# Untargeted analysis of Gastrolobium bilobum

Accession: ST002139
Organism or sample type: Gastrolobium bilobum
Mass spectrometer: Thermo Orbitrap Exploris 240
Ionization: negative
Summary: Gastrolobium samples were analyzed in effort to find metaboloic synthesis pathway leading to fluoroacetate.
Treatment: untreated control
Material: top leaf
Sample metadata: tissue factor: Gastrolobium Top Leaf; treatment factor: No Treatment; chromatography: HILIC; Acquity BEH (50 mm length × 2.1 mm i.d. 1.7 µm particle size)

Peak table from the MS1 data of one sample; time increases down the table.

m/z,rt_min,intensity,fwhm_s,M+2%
136.863,2.44,5.4e5,6,-
91.000,2.44,3.7e5,1,-
144.894,2.44,6.1e4,4,-
196.894,2.44,8.5e4,4,-
161.885,2.44,8.7e4,14,-
290.981,2.44,8.1e4,6,-
157.872,2.44,6.3e4,4,-
236.830,2.45,5.7e4,1,-
297.985,2.45,5.7e4,14,-
394.891,2.45,9.3e4,4,-
89.024,2.45,6.7e5,2,-
189.931,2.45,1.9e5,3,-
210.884,2.45,9.8e4,6,-
234.761,2.45,9.5e4,4,-
472.834,2.45,9.5e4,3,-
145.942,2.45,6.6e4,3,-
182.999,2.46,1.9e5,7,-
182.980,2.46,1.6e5,2,-
129.976,2.46,1.3e5,5,-
320.887,2.46,7.3e4,3,-
366.984,2.46,6.2e4,5,-
230.766,2.46,7.3e4,5,-
228.982,2.46,6.8e4,10,-
227.053,2.46,6.6e4,1,-
258.916,2.46,2.7e5,5,-
482.789,2.46,5.4e4,2,-
333.059,2.46,5.9e5,1,-
228.979,2.46,8.8e4,10,-
335.862,2.46,7.5e4,3,-
183.003,2.46,6.5e4,7,-
337.861,2.47,5.9e4,3,-
89.024,2.47,6.7e5,2,-
404.846,2.47,9.2e4,3,-
100.905,2.47,7.6e4,4,-
340.836,2.47,7.2e4,2,-
386.841,2.47,1.9e5,3,-
182.997,2.47,1.8e5,5,-
153.900,2.47,7.0e4,2,-
199.887,2.47,1.5e5,2,-
159.887,2.47,1.1e5,12,-
224.909,2.47,1.1e5,2,-
174.865,2.47,6.6e4,3,-
248.887,2.47,5.6e4,2,-
180.900,2.48,6.9e5,2,-
336.859,2.48,5.4e5,3,-
207.919,2.48,4.9e5,2,-
170.871,2.48,3.8e5,3,-
172.868,2.48,2.7e5,3,-
98.907,2.48,2.2e5,9,-
326.830,2.48,1.8e5,2,-
138.907,2.48,9.2e4,2,-
334.864,2.48,7.8e4,3,-
182.897,2.48,2.5e5,2,-
303.912,2.48,8.2e4,1,-
188.888,2.48,7.5e4,2,-
486.876,2.48,7.2e4,1,-
440.884,2.48,5.9e4,1,-
226.966,2.48,2.8e5,1,-
321.899,2.48,2.4e5,1,-
418.889,2.48,2.4e5,1,-
285.908,2.48,1.4e5,1,-
354.891,2.48,1.2e5,1,-
302.913,2.48,1.1e5,1,-
340.947,2.48,1.0e5,1,-
328.827,2.48,7.7e4,2,-
291.947,2.48,7.3e4,1,-
227.060,2.48,6.9e4,1,-
294.880,2.48,3.9e5,1,50
235.926,2.48,3.5e5,1,-
289.949,2.48,2.5e5,1,-
130.984,2.48,1.8e5,1,-
386.939,2.48,1.2e5,1,-
239.903,2.48,1.1e5,1,-
450.839,2.48,1.0e5,1,-
163.929,2.48,9.3e4,2,-
372.896,2.48,9.2e4,1,-
420.888,2.48,8.6e4,1,-
290.951,2.48,8.5e4,1,-
175.969,2.48,8.4e4,1,-
184.890,2.48,7.1e4,2,-
335.891,2.48,6.3e4,1,-
388.938,2.48,5.9e4,1,-
160.893,2.48,5.9e4,2,-
225.897,2.49,1.2e5,1,-
288.937,2.49,8.4e4,1,-
227.056,2.49,7.7e4,3,-
128.878,2.49,7.1e4,3,-
197.890,2.49,4.3e5,2,-
136.910,2.49,2.4e5,2,-
206.973,2.49,7.9e4,2,-
275.880,2.49,6.8e4,1,-
102.949,2.49,1.7e5,7,-
190.888,2.49,9.8e4,2,-
126.881,2.49,9.3e4,2,-
228.983,2.49,6.6e4,1,-
214.880,2.49,6.4e4,2,-
207.931,2.49,6.2e4,1,-
187.861,2.49,1.9e5,1,-
240.871,2.50,6.9e4,3,-
262.902,2.50,7.5e4,1,-
362.876,2.50,6.5e4,1,-
294.852,2.50,5.9e4,1,-
174.937,2.50,6.7e5,1,-
320.828,2.50,4.6e5,1,-
98.956,2.50,3.9e5,1,-
280.956,2.50,3.7e5,1,-
318.827,2.50,3.6e5,1,-
317.828,2.50,3.2e5,1,-
314.829,2.50,2.7e5,1,-
218.965,2.50,2.6e5,1,-
187.942,2.50,2.2e5,1,-
316.827,2.50,2.1e5,1,-
322.830,2.50,1.9e5,1,-
319.828,2.50,1.9e5,1,-
232.932,2.50,1.8e5,1,-
216.909,2.50,1.6e5,1,-
289.024,2.50,1.5e5,1,-
346.814,2.50,1.5e5,1,-
191.020,2.50,1.4e5,1,-
314.864,2.50,1.1e5,1,-
240.849,2.50,9.1e4,1,-
210.940,2.50,8.9e4,1,-
242.850,2.50,7.4e4,1,-
239.851,2.50,5.6e4,1,-
346.978,2.50,2.5e5,2,-
220.962,2.50,9.2e4,1,-
229.937,2.50,6.6e4,1,-
161.046,2.50,6.2e4,5,-
196.885,2.51,2.4e5,1,-
200.987,2.51,7.1e4,1,-
270.829,2.51,5.7e4,1,-
264.872,2.51,9.6e4,2,-
310.865,2.51,7.4e4,2,-
187.861,2.51,2.4e5,3,-
189.858,2.51,1.8e5,2,-
162.839,2.51,1.6e5,6,-
214.880,2.51,1.1e5,2,-
100.905,2.51,8.0e4,1,-
164.836,2.51,5.7e4,7,-
294.880,2.52,9.0e4,4,-
144.943,2.52,7.9e4,7,-
227.060,2.52,7.3e4,1,-
305.910,2.52,7.0e4,3,-
188.888,2.52,6.0e4,3,-
89.024,2.52,6.4e5,2,-
68.996,2.52,1.6e5,12,-
160.842,2.52,1.5e5,2,-
354.891,2.52,6.8e4,3,-
342.815,2.52,6.6e4,2,-
197.890,2.52,5.2e5,17,-
272.959,2.52,1.1e5,2,-
304.909,2.52,4.0e5,3,-
224.909,2.52,1.5e5,4,-
306.907,2.52,6.1e4,5,-
302.914,2.52,5.4e4,2,-
226.966,2.53,1.1e5,4,-
227.053,2.53,5.6e4,2,-
96.020,2.53,5.4e4,3,-
183.003,2.53,7.3e4,5,-
290.981,2.53,5.3e4,5,-
328.827,2.53,7.9e4,2,-
163.929,2.54,9.6e4,6,-
242.944,2.54,9.0e4,1,-
321.899,2.54,6.5e4,3,-
336.859,2.54,6.0e5,10,-
288.937,2.54,7.4e4,2,-
207.919,2.54,4.9e5,14,-
353.849,2.54,7.0e4,6,-
182.980,2.54,1.6e5,4,-
482.789,2.54,5.7e4,2,-
228.982,2.55,6.4e4,4,-
234.761,2.55,5.8e4,5,-
227.056,2.55,7.9e4,1,-
340.836,2.55,7.5e4,4,-
196.894,2.55,5.5e4,4,-
404.846,2.55,9.1e4,2,-
472.834,2.55,6.6e4,4,-
386.841,2.56,2.1e5,5,-
337.861,2.56,6.0e4,6,-
230.766,2.56,5.2e4,4,-
326.903,2.56,9.0e4,3,-
384.846,2.56,6.1e4,2,-
227.060,2.56,5.7e4,1,-
182.978,2.56,2.0e5,11,-
228.979,2.56,9.8e4,5,-
100.905,2.57,7.7e4,3,-
338.860,2.57,6.8e4,5,-
80.002,2.57,6.4e4,3,-
89.024,2.57,7.0e5,3,-
316.801,2.58,6.6e4,6,-
182.897,2.58,2.8e5,17,-
146.035,2.58,7.7e4,1,-
100.905,2.58,7.6e4,1,-
182.999,2.59,1.8e5,9,-
184.890,2.59,6.2e4,8,-
227.061,2.59,5.8e4,1,-
98.907,2.60,2.2e5,17,-
128.878,2.60,9.7e4,12,-
100.905,2.60,7.5e4,1,-
136.910,2.60,3.1e5,20,-
108.936,2.60,7.3e4,1,-
288.937,2.60,1.3e5,5,-
138.907,2.60,1.1e5,13,-
142.897,2.60,8.8e4,13,-
227.053,2.60,6.3e4,4,-
183.002,2.61,6.2e4,1,-
172.868,2.61,3.6e5,19,-
227.056,2.61,7.8e4,2,-
144.894,2.61,5.5e4,5,-
100.905,2.62,8.5e4,3,-
183.004,2.62,7.2e4,2,-
450.844,2.62,1.6e5,9,-
502.859,2.62,7.1e4,8,-
440.889,2.62,6.4e4,9,-
187.889,2.62,6.1e4,8,-
434.871,2.63,1.4e5,6,-
227.059,2.63,7.7e4,1,-
344.979,2.63,5.8e4,9,-
178.904,2.63,7.5e4,6,-
226.801,2.63,5.6e4,7,-
229.874,2.64,5.5e4,7,-
372.902,2.64,1.7e5,10,-
162.893,2.64,7.5e4,11,-
170.871,2.64,5.4e5,18,-
304.915,2.64,4.3e5,10,-
126.881,2.64,1.7e5,15,-
518.832,2.65,1.1e5,8,-
183.002,2.65,7.1e4,1,-
580.802,2.65,5.3e4,6,-
146.961,2.65,1.5e5,11,-
320.886,2.65,5.8e5,19,-
93.008,2.65,5.0e5,14,-
242.944,2.66,2.7e5,15,-
178.949,2.66,1.1e5,9,-
91.000,2.66,3.5e5,2,-
321.889,2.66,5.9e4,4,-
176.960,2.67,6.0e4,11,-
310.858,2.67,7.3e4,4,-
100.905,2.68,7.0e4,1,-
275.880,2.69,7.3e4,14,-
182.978,2.69,2.1e5,6,-
100.905,2.69,6.8e4,1,-
225.897,2.70,1.0e5,11,-
183.003,2.70,7.6e4,5,-
318.891,2.70,5.6e4,14,-
229.009,2.70,1.0e5,25,-
310.931,2.70,7.5e4,10,-
227.059,2.70,7.3e4,2,-
100.905,2.71,8.0e4,1,-
456.861,2.71,6.7e4,4,-
226.927,2.71,5.7e4,15,-
100.905,2.72,6.2e4,1,-
239.903,2.72,6.3e4,14,-
129.976,2.72,8.1e4,7,-
247.960,2.72,5.3e4,11,-
91.010,2.73,9.3e4,1,-
91.012,2.73,5.5e4,1,-
91.000,2.73,3.9e5,4,-
100.905,2.73,1.0e5,1,-
344.979,2.73,5.3e4,4,-
113.989,2.74,1.5e5,10,-
178.865,2.74,5.7e4,4,-
388.874,2.75,1.8e5,21,-
466.816,2.75,1.5e5,9,-
68.996,2.76,1.7e5,11,-
100.905,2.76,7.5e4,2,-
227.054,2.77,8.1e4,3,-
187.942,2.77,5.3e4,6,-
68.002,2.78,1.3e5,1,-
229.009,2.79,1.1e5,2,-
534.804,2.79,8.9e4,6,-
183.002,2.79,8.4e4,1,-
146.035,2.79,6.4e4,4,-
335.891,2.80,5.4e4,14,-
232.932,2.82,6.4e4,1,-
229.009,2.82,9.9e4,4,-
188.894,2.82,5.6e4,2,-
100.905,2.82,6.8e4,2,-
316.801,2.83,5.3e4,6,-
146.035,2.83,5.6e4,8,-
180.862,2.84,6.6e4,7,-
182.978,2.85,2.2e5,10,-
79.018,2.86,5.3e4,6,-
285.908,2.87,1.2e5,3,-
191.020,2.87,1.0e5,11,-
61.988,2.87,7.0e5,1,-
308.864,2.88,8.9e4,9,-
219.015,2.88,5.5e4,11,-
102.949,2.89,1.8e5,22,-
100.905,2.89,6.7e4,3,-
228.979,2.89,1.1e5,20,-
275.880,2.89,5.7e4,4,-
174.961,2.89,5.3e4,6,-
66.010,2.90,1.0e5,2,-
79.018,2.90,5.9e4,3,-
196.894,2.90,5.3e4,5,-
306.938,2.91,2.5e5,10,-
80.002,2.91,5.8e4,3,-
191.932,2.91,9.4e4,12,-
232.764,2.91,6.7e4,2,-
182.997,2.92,2.1e5,6,-
179.981,2.92,6.6e4,8,-
136.984,2.92,6.4e4,8,-
353.849,2.92,8.5e4,10,-
100.905,2.93,7.6e4,3,-
188.933,2.93,1.9e5,24,-
235.926,2.93,2.4e5,32,-
207.931,2.93,7.5e4,5,-
337.861,2.94,6.8e4,11,-
152.979,2.94,2.9e5,8,-
184.950,2.94,7.8e4,8,-
258.959,2.94,5.5e4,13,-
476.776,2.94,5.6e4,4,-
207.976,2.94,1.6e5,9,-
210.950,2.94,1.0e5,5,-
232.952,2.94,9.3e4,7,-
181.977,2.95,1.4e5,5,-
231.955,2.95,7.4e4,8,-
482.789,2.95,6.8e4,12,-
246.988,2.95,6.1e4,7,-
326.830,2.95,2.6e5,11,-
208.977,2.95,7.4e4,8,-
220.962,2.95,5.5e4,2,-
154.974,2.96,5.1e5,9,-
166.994,2.96,1.6e5,41,-
153.900,2.96,1.1e5,5,-
275.880,2.96,6.1e4,10,-
204.957,2.96,2.1e5,10,-
258.951,2.96,1.5e5,9,-
257.955,2.96,1.2e5,7,-
163.025,2.96,1.1e5,6,-
224.909,2.96,1.5e5,9,-
280.938,2.97,1.4e5,10,-
289.937,2.97,9.8e4,11,-
68.996,2.97,2.2e5,11,-
199.887,2.97,1.9e5,11,-
210.984,2.97,1.5e5,33,-
227.055,2.97,9.5e4,5,-
307.856,2.97,7.8e4,12,-
298.957,2.97,5.2e4,5,-
316.801,2.97,7.3e4,9,-
100.905,2.97,5.4e4,6,-
366.985,2.98,1.4e5,15,-
138.860,2.98,8.3e4,11,-
212.882,2.98,8.1e4,7,-
334.863,2.98,1.0e5,15,-
128.975,2.98,6.7e4,5,-
247.960,2.98,5.8e4,3,-
210.884,2.98,1.1e5,10,-
93.008,2.99,5.3e5,21,-
346.978,2.99,2.9e5,22,-
386.841,2.99,2.2e5,27,-
144.943,2.99,6.4e4,4,-
254.939,2.99,5.8e4,2,-
230.998,2.99,2.0e5,11,-
275.906,2.99,6.9e4,5,-
234.761,2.99,5.9e4,5,-
297.985,3.01,1.1e5,2,-
229.013,3.01,5.5e4,3,-
68.996,3.02,2.2e5,8,-
404.846,3.02,1.4e5,14,-
376.812,3.02,8.0e4,5,-
228.982,3.02,6.6e4,2,-
340.836,3.03,9.4e4,4,-
476.776,3.03,6.4e4,3,-
248.887,3.03,8.5e4,15,-
232.764,3.03,7.7e4,10,-
68.002,3.03,1.4e5,1,-
183.003,3.03,8.4e4,2,-
232.932,3.03,5.6e4,7,-
178.957,3.03,5.4e4,1,-
128.878,3.04,1.1e5,5,-
214.880,3.04,1.1e5,9,-
146.035,3.04,6.2e4,5,-
96.020,3.04,5.4e4,1,-
168.876,3.05,6.5e4,3,-
196.894,3.06,7.0e4,15,-
227.058,3.06,8.5e4,5,-
273.020,3.06,5.3e4,8,-
244.985,3.06,1.2e5,20,-
182.980,3.07,2.2e5,6,-
456.861,3.07,7.7e4,6,-
189.858,3.07,2.5e5,14,-
228.982,3.07,6.9e4,2,-
138.907,3.08,5.6e4,4,-
187.861,3.08,3.1e5,15,-
118.993,3.08,3.3e5,35,-
87.009,3.08,2.1e5,24,-
66.010,3.08,9.8e4,2,-
168.989,3.09,1.1e5,6,-
75.009,3.09,2.1e5,11,-
472.834,3.09,1.2e5,18,-
228.982,3.09,7.5e4,5,-
476.776,3.10,5.2e4,2,-
408.823,3.11,8.3e4,10,-
264.882,3.11,6.6e4,14,-
183.003,3.11,7.7e4,3,-
212.882,3.13,5.4e4,3,-
68.996,3.13,2.0e5,4,-
540.821,3.14,5.4e4,5,-
